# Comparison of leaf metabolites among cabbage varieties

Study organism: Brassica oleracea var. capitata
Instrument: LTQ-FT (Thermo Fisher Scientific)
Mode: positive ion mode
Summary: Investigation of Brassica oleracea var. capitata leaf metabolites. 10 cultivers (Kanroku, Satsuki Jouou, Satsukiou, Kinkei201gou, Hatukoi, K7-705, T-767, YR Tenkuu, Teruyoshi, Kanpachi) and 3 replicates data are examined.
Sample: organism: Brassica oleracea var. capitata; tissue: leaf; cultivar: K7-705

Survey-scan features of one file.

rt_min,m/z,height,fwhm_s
43.41,633.376,1.4e4,16
43.44,693.449,3.6e4,433
43.44,1118.764,1.8e4,230
43.44,610.296,1.2e4,14
43.44,810.956,8.0e3,36
43.47,376.021,1.8e4,28
43.47,810.939,1.3e4,66
43.47,727.493,8.1e3,20
43.47,1119.796,7.5e3,29
43.51,380.038,2.3e4,12
43.51,565.350,1.4e4,155
43.54,711.463,2.6e4,39
43.54,309.998,2.3e4,10
43.54,249.206,1.7e4,35
43.54,686.456,1.1e4,22
43.54,701.439,1.1e4,14
43.54,612.290,9.6e3,14
43.54,223.602,9.0e3,47
43.54,997.765,7.8e3,12
43.57,609.269,2.4e4,48
43.57,253.086,1.9e4,10
43.57,709.466,1.9e4,108
43.57,745.466,1.1e4,93
43.57,758.498,1.0e4,22
43.57,762.530,9.7e3,22
43.57,688.464,9.7e3,20
43.57,778.499,9.5e3,14
43.57,711.528,7.9e3,85
43.61,1123.717,2.5e4,24
43.61,621.377,1.4e4,39
43.61,747.518,1.2e4,27
43.61,686.499,9.1e3,29
43.64,469.354,3.9e4,186
43.64,1119.768,1.2e4,20
43.67,382.029,3.4e4,29
43.67,308.000,3.0e4,17
43.67,378.018,1.3e4,21
43.67,714.502,1.0e4,20
43.67,614.499,9.6e3,27
43.71,266.232,3.4e4,26
43.71,1101.633,1.7e4,13
43.74,617.514,1.6e4,83
43.77,1124.722,1.9e4,56
43.77,327.271,1.8e4,25
43.77,235.186,1.2e4,42
43.77,710.469,1.2e4,17
43.77,710.449,1.0e4,70
43.77,699.471,7.2e3,15
43.80,714.515,4.0e4,337
43.80,689.503,1.6e4,95
43.80,1124.538,6.8e3,15
43.83,266.232,3.3e4,17
43.83,1134.747,1.2e4,152
43.83,954.669,9.2e3,29
43.83,626.279,8.3e3,17
43.86,713.501,2.0e4,13
43.86,688.488,1.3e4,13
43.86,811.903,1.1e4,29
43.90,954.558,2.8e4,59
43.90,777.543,1.2e4,19
43.93,345.282,1.3e4,122
43.96,701.439,1.1e4,15
43.96,711.512,1.1e4,10
43.96,376.051,6.9e3,42
43.99,1119.654,2.1e4,50
43.99,700.499,1.9e4,75
43.99,1294.757,1.2e4,49
43.99,702.214,9.6e3,30
43.99,938.541,6.9e3,15
44.02,937.590,4.8e4,77
44.02,776.540,4.2e4,71
44.02,376.021,1.6e4,21
44.02,1101.616,1.6e4,38
44.02,622.274,1.0e4,23
44.02,546.278,9.7e3,11
44.05,709.496,2.0e4,17
44.05,378.018,1.3e4,19
44.05,725.513,1.0e4,40
44.05,223.605,9.6e3,17
44.05,727.455,7.2e3,21
44.09,611.287,3.4e4,119
44.09,775.499,1.1e4,46
44.09,249.206,1.1e4,13
44.09,379.044,1.1e4,19
44.09,198.185,8.6e3,30
44.09,975.544,8.5e3,15
44.09,224.186,7.6e3,23
44.12,327.271,2.4e4,13
44.12,654.509,1.9e4,51
44.12,613.472,1.8e4,46
44.12,1146.755,1.8e4,102
44.12,633.375,1.4e4,36
44.12,776.502,1.1e4,21
44.12,1102.619,1.1e4,44
44.12,834.501,8.9e3,17
44.15,613.459,2.1e4,73
44.15,714.443,1.8e4,17
44.15,1295.771,1.4e4,40
44.15,957.624,8.6e3,15
44.15,810.341,7.6e3,25
44.18,480.157,2.8e4,30
44.18,713.481,1.1e4,190
44.18,1123.533,9.4e3,85
44.21,954.645,1.6e4,65
44.21,775.520,1.1e4,42
44.21,712.427,1.0e4,11
44.21,235.165,8.9e3,19
44.21,745.467,8.1e3,29
44.24,631.397,2.2e4,125
44.24,1101.632,1.8e4,50
44.24,376.021,1.5e4,10
44.24,1119.768,1.4e4,66
44.24,687.512,1.1e4,11
44.24,380.025,1.1e4,27
44.24,704.496,8.1e3,13
44.24,728.487,7.1e3,19
44.24,712.517,6.9e3,11
44.28,338.342,2.6e4,46
44.28,1123.718,2.5e4,34
44.28,327.271,2.4e4,21
44.28,613.494,2.3e4,57
44.28,959.570,1.8e4,61
44.28,685.507,1.4e4,36
44.28,775.495,1.2e4,42
44.28,540.622,9.1e3,32
44.28,614.461,8.6e3,32
44.31,955.562,1.4e4,55
44.31,629.194,1.0e4,19
44.31,713.529,8.0e3,38
44.34,309.997,2.6e4,93
44.34,698.484,1.3e4,10
44.34,378.018,1.2e4,17
44.34,669.449,1.1e4,30
44.34,342.732,9.6e3,19
44.34,596.476,8.1e3,17
44.37,716.523,2.4e4,127
44.37,376.021,1.7e4,12
44.37,601.519,1.4e4,74
44.37,1120.651,9.2e3,25
44.37,850.496,7.2e3,13
44.40,598.491,1.9e4,10
44.40,709.454,1.7e4,38
44.40,378.048,1.2e4,53
44.40,600.507,1.1e4,29
44.40,954.668,9.7e3,21
44.43,615.490,2.0e4,69
44.43,1495.732,1.9e4,234
44.47,728.523,4.7e4,526
44.47,468.441,3.6e4,10
44.47,1118.650,2.8e4,727
44.47,223.605,9.1e3,21
44.47,702.537,8.0e3,15
44.50,380.038,2.6e4,13
44.50,1083.687,1.2e4,17
44.50,591.498,8.7e3,15
44.53,540.604,1.2e4,13
44.53,540.594,1.0e4,55
44.53,745.465,8.1e3,10
44.56,308.000,3.1e4,13
44.56,710.471,1.6e4,13
44.56,378.018,1.5e4,10
44.56,671.438,1.0e4,25
44.56,810.957,8.4e3,19
44.59,701.440,1.6e4,11
44.59,721.445,9.7e3,29
44.59,706.529,8.9e3,13
44.63,717.571,4.1e4,62
44.63,1120.658,1.1e4,12
44.66,266.232,3.0e4,58
44.66,599.503,2.4e4,143
44.66,598.491,1.7e4,20
44.66,711.512,9.3e3,15
44.66,834.502,9.2e3,17
44.69,308.000,3.1e4,22
44.69,811.376,1.4e4,93
44.69,1294.760,1.3e4,19
44.69,537.149,1.1e4,44
44.69,688.516,7.4e3,17
44.72,1123.716,3.4e4,101
44.72,382.029,3.3e4,36
44.72,716.539,1.4e4,72
44.72,685.427,8.1e3,21
44.75,641.271,1.6e4,62
44.75,709.496,1.6e4,18
44.75,632.401,1.4e4,39
44.75,345.282,1.4e4,94
44.75,311.994,7.9e3,14
44.75,728.487,7.3e3,14
44.79,463.131,2.3e4,207
44.79,480.157,1.8e4,49
44.79,746.469,9.1e3,18
44.82,712.487,1.5e4,28
44.85,688.499,5.2e4,453
44.85,379.028,1.3e4,12
44.85,389.112,1.1e4,35
44.85,735.481,9.3e3,12
44.89,381.035,4.3e4,31
44.89,715.520,1.2e4,14
44.89,698.484,9.0e3,52
44.92,1315.740,1.4e4,10
44.92,710.450,1.1e4,128
44.92,622.275,8.6e3,12
44.95,1118.794,1.1e4,182
44.95,1318.760,1.0e4,27
44.99,266.232,3.1e4,12
44.99,609.270,2.5e4,24
44.99,610.210,9.8e3,16
44.99,703.454,7.7e3,38
45.02,575.503,4.3e4,429
45.02,249.206,2.0e4,88
45.02,686.471,7.2e3,20
45.05,711.483,2.2e4,46
45.05,717.538,8.7e3,12
45.05,1142.659,7.8e3,14
45.09,596.475,1.3e4,24
45.09,718.574,1.1e4,39
45.09,686.454,1.1e4,47
45.09,1316.742,8.1e3,18
45.12,685.496,2.4e4,320
45.12,746.506,1.4e4,79
45.12,1393.956,7.0e3,8
45.15,327.271,2.4e4,34
45.15,673.479,1.0e4,16
45.15,810.454,9.2e3,152
45.15,716.584,7.9e3,12
45.19,382.029,3.4e4,46
45.19,311.995,1.0e4,24
45.19,727.455,7.8e3,12
45.22,381.035,4.2e4,38
45.22,811.920,2.5e4,63
45.22,1124.721,2.2e4,63
45.22,709.511,1.3e4,81
45.22,708.484,8.2e3,24
45.25,541.281,3.5e4,42
45.25,266.232,3.1e4,12
45.25,742.540,1.2e4,16
45.29,1320.771,1.4e4,48
45.29,726.473,1.2e4,42
45.29,1060.513,1.1e4,36
45.29,379.048,8.6e3,14
45.29,600.506,7.9e3,14
45.29,745.466,7.6e3,14
45.32,672.468,1.2e4,28
45.32,836.539,1.0e4,14
45.32,713.488,9.0e3,38
45.32,712.517,6.9e3,12
45.35,705.526,2.4e4,159
45.35,223.598,1.3e4,18
45.35,1102.635,1.1e4,36
45.35,725.512,1.1e4,69
45.35,1125.727,9.3e3,20
45.38,327.271,1.8e4,10
45.38,700.500,1.7e4,40
45.42,308.000,3.1e4,36
45.42,629.193,1.8e4,38
45.42,539.626,1.6e4,22
45.42,610.306,1.0e4,16
45.45,480.157,1.6e4,36
45.45,545.944,1.4e4,14
45.48,686.455,1.0e4,73
45.48,376.052,9.2e3,118
45.52,609.269,2.6e4,67
45.52,309.997,2.6e4,30
45.52,709.447,2.4e4,301
45.52,694.453,1.7e4,65
45.52,685.466,1.4e4,50
45.52,640.287,1.1e4,38
45.52,223.596,1.0e4,44
45.55,1101.631,1.9e4,101
45.55,1104.707,1.4e4,45
45.55,327.271,1.4e4,10
45.55,608.267,1.1e4,28
45.55,998.768,1.0e4,18
45.55,812.420,1.0e4,16
45.55,1102.772,7.0e3,32
45.58,727.510,3.2e4,470
45.58,1118.764,1.6e4,204
45.58,1123.793,9.3e3,26
45.58,612.208,8.7e3,14
45.58,704.510,8.6e3,16
45.58,811.440,7.7e3,40
45.62,708.436,9.9e3,121
45.62,784.585,9.3e3,8
45.62,714.503,8.9e3,16
45.62,767.485,8.1e3,20
45.65,308.000,3.4e4,24
45.65,378.018,1.6e4,35
45.65,1295.770,1.2e4,16
45.65,391.284,1.1e4,52
45.65,1060.514,9.6e3,14
45.65,726.443,9.1e3,18
45.65,715.519,8.5e3,14
45.68,1393.960,7.9e3,18
45.71,266.232,2.7e4,14
45.71,1101.614,1.6e4,32
45.71,742.539,1.4e4,14
45.71,655.396,1.4e4,38
45.71,712.427,1.3e4,8
45.71,712.487,1.1e4,46
45.71,728.509,1.1e4,12
45.71,673.480,1.0e4,36
45.71,702.475,9.7e3,56
45.71,1147.758,8.8e3,32
45.71,657.265,7.1e3,10
45.71,850.503,7.0e3,36
45.75,726.475,9.8e3,45
45.75,810.957,8.3e3,41
45.78,541.281,3.1e4,69
45.78,376.021,1.4e4,10
45.78,1105.666,1.4e4,22
45.78,762.528,1.1e4,10
45.78,540.594,1.0e4,116
45.81,683.465,8.2e3,14
45.85,711.528,8.0e3,16
45.88,742.474,1.5e4,16
45.88,1142.661,1.4e4,47
45.88,1102.636,1.3e4,12
45.91,249.206,1.5e4,24
45.91,713.470,7.2e3,12
45.95,1133.744,3.5e4,566
45.95,710.471,1.1e4,32
45.95,311.994,1.1e4,94
45.95,724.457,9.8e3,54
45.95,688.469,9.0e3,12
45.95,1120.658,8.8e3,67
45.95,686.470,8.7e3,20
45.98,376.022,1.7e4,14
45.98,397.383,9.0e3,22
46.01,338.342,3.4e4,61
46.01,382.029,3.0e4,10
46.01,327.271,2.1e4,20
46.01,235.174,1.5e4,53
46.01,377.048,9.9e3,41
46.05,727.453,1.0e4,18
46.08,551.853,2.2e4,116
46.08,712.467,1.0e4,121
46.08,1320.775,1.0e4,26
46.11,833.500,1.4e4,39
46.11,758.570,1.1e4,41
46.11,519.138,9.3e3,28
46.14,853.495,1.8e4,27
46.14,725.474,1.1e4,57
46.14,1139.730,6.9e3,18
46.18,729.527,2.4e4,163
46.18,641.270,1.4e4,80
46.18,1102.617,1.2e4,49
46.18,353.724,7.9e3,22
46.18,730.504,7.5e3,12
46.21,381.035,4.1e4,26
46.21,707.432,2.6e4,31
46.21,888.532,1.7e4,26
46.21,669.449,1.6e4,114
46.21,1125.760,6.9e3,22
46.24,308.000,3.3e4,41
46.24,707.493,1.2e4,175
46.24,397.383,1.1e4,18
46.24,610.272,9.7e3,20
46.24,706.529,9.0e3,16
46.27,1060.510,1.2e4,26
46.27,545.944,1.1e4,22
46.27,711.513,1.1e4,73
46.27,1021.765,9.8e3,20
46.27,726.493,9.2e3,20
46.27,728.510,8.2e3,20
46.31,376.021,2.0e4,14
46.31,1101.768,1.3e4,12
46.31,1139.696,1.1e4,14
46.31,746.505,8.9e3,35
46.31,223.596,8.8e3,24
46.31,688.471,8.5e3,20
46.34,707.481,1.9e4,155
46.34,1119.769,1.4e4,43
46.34,253.086,1.1e4,35
46.34,702.537,6.8e3,14
46.37,463.131,1.8e4,68
46.37,608.267,1.1e4,22
46.41,223.601,1.4e4,16
46.41,713.529,7.3e3,37
46.44,828.577,1.7e4,39
46.44,730.527,1.0e4,39
46.44,672.467,1.0e4,49
46.44,701.439,8.5e3,12
46.47,266.232,3.0e4,59
46.47,327.271,2.4e4,27
46.47,378.018,1.9e4,22
46.47,345.282,1.6e4,12
46.47,810.436,1.5e4,109
46.47,702.523,1.0e4,12
46.47,702.474,1.0e4,10
46.50,376.021,2.2e4,10
46.50,1119.654,1.8e4,133
46.50,1102.616,1.1e4,68
46.53,708.436,1.2e4,84
46.53,600.507,1.0e4,39
46.53,545.944,9.4e3,18
46.57,309.997,2.9e4,37
46.57,740.522,1.2e4,35
46.57,610.212,7.4e3,14
46.60,601.519,1.5e4,153
46.60,284.295,1.0e4,23
